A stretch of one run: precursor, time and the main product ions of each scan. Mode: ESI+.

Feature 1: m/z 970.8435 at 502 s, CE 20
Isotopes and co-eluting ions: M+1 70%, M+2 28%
113.9725 ... 11.35
177.1625 ... 11.35
231.1802 ... 11.70
259.2163 ... 26.42
265.2517 ... 12.36
293.2975 ... 19.19
321.3257 ... 12.40
474.3829 ... 22.81
597.4896 ... 12.19
599.4993 ... 18.37
601.5223 ... 41.65
615.4944 ... 71.73
616.4604 ... 76.22
616.4978 ... 32.64
616.5245 ... 14.38
617.5073 ... 82.03
629.5367 ... 18.14
629.5656 ... 16.26
643.5230 ... 16.46
655.5489 ... 14.75
657.5929 ... 13.93
659.5855 ... 100.00
660.5980 ... 42.65
660.6260 ... 12.05
661.5884 ... 11.58
671.5572 ... 61.96
672.5520 ... 26.86
673.5667 ... 15.69
673.6048 ... 12.52
675.5807 ... 23.28
687.6379 ... 15.53
688.6186 ... 12.40
935.7692 ... 14.22
935.8126 ... 36.16
937.8102 ... 12.76
953.8173 ... 41.38

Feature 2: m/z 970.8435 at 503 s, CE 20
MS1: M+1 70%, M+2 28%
109.1032 ... 32.30
121.0979 ... 54.05
145.0937 ... 20.19
213.1663 ... 28.49
219.1776 ... 19.29
259.2036 ... 37.01
341.3062 ... 52.73
601.5159 ... 46.88
602.4993 ... 37.18
613.4811 ... 28.27
615.4865 ... 50.00
617.5308 ... 100.00
627.5342 ... 23.82
629.5126 ... 23.25
643.5128 ... 19.79
643.5444 ... 30.44
645.5475 ... 51.81
657.5740 ... 44.78
659.4942 ... 46.88
659.5965 ... 63.92
660.5729 ... 36.79
660.6085 ... 18.02
661.6097 ... 27.56
671.5380 ... 19.52
671.5627 ... 27.56
673.5598 ... 46.31
675.5761 ... 40.82
687.6251 ... 20.51
935.7606 ... 31.81
935.8441 ... 18.62
936.8014 ... 17.41
937.8234 ... 19.29
953.7835 ... 23.78
954.7814 ... 29.39
955.8122 ... 23.44
970.8451 ... 32.06

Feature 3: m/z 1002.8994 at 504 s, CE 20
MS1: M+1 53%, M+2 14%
261.2170 ... 21.02
262.2198 ... 11.16
367.3252 ... 6.19
368.3250 ... 9.10
395.3489 ... 7.21
627.5194 ... 22.36
628.5349 ... 15.36
629.4965 ... 20.72
629.5428 ... 68.80
630.5488 ... 14.27
630.5792 ... 6.62
631.5591 ... 35.47
632.5595 ... 7.92
655.5425 ... 15.59
655.5765 ... 6.35
656.5590 ... 12.14
657.5578 ... 40.55
657.5851 ... 39.26
658.5599 ... 6.00
658.5902 ... 20.23
659.5881 ... 7.24
685.6198 ... 24.85
686.5965 ... 10.53
686.6279 ... 7.02
687.6233 ... 31.59
688.6101 ... 10.10
688.6550 ... 10.14
689.6392 ... 6.56
815.6792 ... 6.22
949.8668 ... 13.61
965.8218 ... 9.71
965.8638 ... 22.52
966.8513 ... 53.27
967.8591 ... 100.00
968.8644 ... 33.74
969.8910 ... 11.77

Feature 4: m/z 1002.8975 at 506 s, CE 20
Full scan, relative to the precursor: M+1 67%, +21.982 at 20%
121.1010 ... 4.17
149.1348 ... 3.94
169.1572 ... 4.52
244.2177 ... 4.17
261.2176 ... 7.73
299.2391 ... 4.75
595.5921 ... 4.71
603.5322 ... 3.28
627.5287 ... 9.55
628.5347 ... 3.99
629.5440 ... 100.00
630.5518 ... 35.47
630.5908 ... 5.10
631.5221 ... 8.91
631.5602 ... 23.47
632.5544 ... 25.66
656.5550 ... 8.22
657.5785 ... 86.13
658.5703 ... 24.52
658.6002 ... 22.08
659.6075 ... 33.69
683.5724 ... 3.36
685.6219 ... 26.73
686.6080 ... 16.05
687.5817 ... 6.11
687.6290 ... 26.49
688.6339 ... 22.53
949.8300 ... 4.06
965.8421 ... 5.52
965.8809 ... 8.73
966.8178 ... 4.33
966.8669 ... 16.53
967.8743 ... 72.56
968.8708 ... 66.06
969.8478 ... 6.56
969.8823 ... 14.81

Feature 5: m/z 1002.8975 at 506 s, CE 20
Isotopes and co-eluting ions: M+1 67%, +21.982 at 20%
173.1227 ... 15.93
261.2227 ... 17.57
293.2766 ... 4.97
319.3199 ... 4.54
378.3474 ... 5.58
393.3374 ... 6.65
601.5534 ... 4.59
629.5466 ... 100.00
629.6009 ... 6.55
630.5355 ... 43.70
631.5602 ... 26.83
631.5863 ... 12.65
632.5768 ... 12.32
639.6068 ... 6.32
645.5176 ... 7.78
655.5750 ... 6.02
657.4788 ... 11.06
657.5886 ... 75.59
658.5828 ... 30.44
659.5964 ... 51.66
660.5900 ... 10.09
660.6190 ... 6.41
685.5874 ... 29.91
685.6425 ... 15.53
686.6116 ... 43.60
686.6328 ... 14.67
687.6186 ... 25.20
688.6254 ... 23.58
689.6371 ... 4.68
690.0003 ... 11.33
697.6119 ... 5.20
965.8589 ... 9.75
966.8442 ... 30.86
967.8621 ... 93.80
968.8743 ... 77.20
969.8784 ... 21.26

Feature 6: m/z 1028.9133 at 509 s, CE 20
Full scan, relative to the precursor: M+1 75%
109.1026 ... 2.13
121.1049 ... 2.23
261.2205 ... 14.11
285.2174 ... 3.95
317.2453 ... 4.21
321.3169 ... 4.21
395.3484 ... 8.44
396.3638 ... 4.82
529.4365 ... 5.29
581.5309 ... 2.75
599.5026 ... 4.21
627.5320 ... 2.10
655.5641 ... 100.00
656.5669 ... 49.58
657.5780 ... 34.16
658.5833 ... 12.62
659.5795 ... 4.62
660.5936 ... 2.58
672.5566 ... 2.13
673.5842 ... 4.06
673.7494 ... 2.29
674.5706 ... 2.25
683.5952 ... 2.36
713.6378 ... 17.52
714.6419 ... 5.21
715.6524 ... 20.56
716.6448 ... 5.63
716.6674 ... 9.65
717.6701 ... 3.16
975.8295 ... 5.44
975.8916 ... 2.94
992.8491 ... 2.98
992.8846 ... 5.62
993.8754 ... 96.29
994.8859 ... 73.54
995.8864 ... 24.83

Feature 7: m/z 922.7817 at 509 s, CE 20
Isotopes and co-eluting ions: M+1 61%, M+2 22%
107.0843 ... 7.98
107.0880 ... 18.84
121.0993 ... 11.96
123.1153 ... 9.46
133.1015 ... 10.75
149.1307 ... 11.94
159.1198 ... 7.62
215.1755 ... 7.99
215.1950 ... 15.89
233.1848 ... 9.46
259.2053 ... 8.26
261.2126 ... 15.88
261.2249 ... 13.42
307.1777 ... 8.54
317.2616 ... 10.81
321.3307 ... 22.24
395.3477 ... 12.03
567.4392 ... 100.00
568.4258 ... 26.93
568.4484 ... 25.24
569.4574 ... 10.28
586.4611 ... 9.09
597.4820 ... 20.79
627.5226 ... 48.93
627.5541 ... 35.72
628.5539 ... 39.48
629.5432 ... 7.81
630.4278 ... 9.37
655.5685 ... 94.58
656.5517 ... 59.96
657.5758 ... 19.20
905.7399 ... 27.91
905.7840 ... 13.96
906.7426 ... 41.72
907.7682 ... 16.44
922.7797 ... 94.24

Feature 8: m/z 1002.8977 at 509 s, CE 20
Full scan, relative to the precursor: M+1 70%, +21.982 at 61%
259.1922 ... 7.84
307.2616 ... 5.80
339.2837 ... 5.40
619.0535 ... 19.75
629.5483 ... 100.00
629.5843 ... 8.56
630.5601 ... 37.16
631.5345 ... 6.05
631.5616 ... 16.41
645.1193 ... 5.20
655.5370 ... 6.13
655.5611 ... 13.51
657.5742 ... 41.77
658.0974 ... 4.56
658.5872 ... 13.79
659.5812 ... 31.13
659.6131 ... 27.93
660.5607 ... 16.61
660.6013 ... 26.22
672.5635 ... 4.42
685.4813 ... 5.16
685.5882 ... 12.76
685.6197 ... 22.28
686.5865 ... 4.84
687.6193 ... 39.14
688.5943 ... 4.83
688.6385 ... 8.95
689.6350 ... 11.15
758.6113 ... 8.75
873.9413 ... 4.56
967.8519 ... 59.72
967.8882 ... 22.17
968.8441 ... 17.46
968.8846 ... 28.96
969.8371 ... 8.69
969.9279 ... 6.31

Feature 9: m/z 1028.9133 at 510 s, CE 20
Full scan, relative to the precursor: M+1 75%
109.1017 ... 3.56
147.1180 ... 2.17
215.1617 ... 2.08
243.2100 ... 3.37
259.2034 ... 5.76
261.2208 ... 11.99
263.2390 ... 2.14
317.2589 ... 2.30
321.3209 ... 3.63
395.3532 ... 5.62
396.3396 ... 3.49
396.3574 ... 2.06
599.5469 ... 2.02
653.5491 ... 4.92
654.5427 ... 2.75
654.5811 ... 2.74
655.4788 ... 4.90
655.5634 ... 97.85
656.5352 ... 10.89
656.5689 ... 43.19
657.5773 ... 33.47
658.5834 ... 12.94
713.6370 ... 17.61
714.6523 ... 7.34
715.6568 ... 17.76
716.6586 ... 11.83
717.6680 ... 3.65
827.7211 ... 1.95
957.8615 ... 2.41
975.8539 ... 6.34
976.8677 ... 4.12
991.8594 ... 4.51
992.8647 ... 13.20
993.8776 ... 100.00
994.8820 ... 71.44
995.8851 ... 21.31

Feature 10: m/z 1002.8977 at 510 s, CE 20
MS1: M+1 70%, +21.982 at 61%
109.1034 ... 10.44
130.1218 ... 20.65
259.2048 ... 13.21
395.3516 ... 7.75
628.5518 ... 5.60
629.4709 ... 6.37
629.5196 ... 63.62
629.5480 ... 100.00
629.5839 ... 18.04
630.5380 ... 51.51
630.5901 ... 6.62
631.5508 ... 8.73
631.5789 ... 9.48
631.6060 ... 5.99
655.5548 ... 8.14
657.5638 ... 37.96
657.5883 ... 37.99
658.5870 ... 36.16
659.5920 ... 32.79
660.5919 ... 6.43
662.1154 ... 7.29
685.6052 ... 29.30
686.6315 ... 10.60
687.6277 ... 28.39
688.6338 ... 23.51
711.6241 ... 8.22
716.6251 ... 6.99
872.7631 ... 6.68
949.8647 ... 7.75
950.8095 ... 9.14
966.8370 ... 13.66
967.8295 ... 19.57
967.8870 ... 43.31
968.8599 ... 89.99
969.8635 ... 22.75
969.8998 ... 16.71

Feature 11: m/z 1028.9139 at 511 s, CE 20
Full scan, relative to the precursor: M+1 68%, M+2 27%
241.1952 ... 2.73
243.2106 ... 3.92
259.2053 ... 13.06
260.2141 ... 2.55
261.2166 ... 10.99
315.2310 ... 3.00
317.2484 ... 3.92
319.3060 ... 2.51
321.3184 ... 5.66
343.2964 ... 2.47
395.3559 ... 5.54
599.5510 ... 4.19
653.5509 ... 9.19
654.5159 ... 2.62
654.5535 ... 9.90
655.5622 ... 91.11
656.5652 ... 47.88
656.9628 ... 3.21
657.5703 ... 34.20
658.5858 ... 15.82
659.5838 ... 3.69
673.5806 ... 4.37
713.5858 ... 2.38
713.6404 ... 17.63
714.6182 ... 3.20
714.6539 ... 6.62
715.6592 ... 24.62
716.6539 ... 17.61
717.6686 ... 2.33
975.8489 ... 2.55
991.8148 ... 5.37
991.8659 ... 7.14
992.8676 ... 25.49
993.8762 ... 100.00
994.8822 ... 75.34
995.8789 ... 28.96

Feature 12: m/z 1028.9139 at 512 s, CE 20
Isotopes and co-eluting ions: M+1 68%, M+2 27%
109.1045 ... 2.76
161.1300 ... 3.90
241.1891 ... 4.53
243.2074 ... 2.47
259.2065 ... 20.08
260.2039 ... 7.56
260.2138 ... 4.81
261.2141 ... 5.10
261.2254 ... 7.56
263.2334 ... 2.40
315.2292 ... 7.03
317.2415 ... 2.80
321.3122 ... 2.78
395.3501 ... 10.06
396.3559 ... 3.71
653.5530 ... 17.40
654.5475 ... 22.78
654.7010 ... 2.83
655.5615 ... 85.84
656.5641 ... 33.47
657.5731 ... 27.25
658.5895 ... 11.61
673.5718 ... 4.62
713.6396 ... 14.04
714.6412 ... 9.39
715.6583 ... 29.08
716.6573 ... 16.85
717.6595 ... 3.01
717.6857 ... 5.68
974.8726 ... 2.81
975.8702 ... 3.31
991.8635 ... 17.19
992.8661 ... 43.65
993.8743 ... 100.00
994.8783 ... 65.53
995.8823 ... 22.25

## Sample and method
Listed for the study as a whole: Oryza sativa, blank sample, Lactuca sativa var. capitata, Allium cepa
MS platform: Waters Xevo G2 Q-Tof
This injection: organism: Brassica napus; tissue: seed
Title: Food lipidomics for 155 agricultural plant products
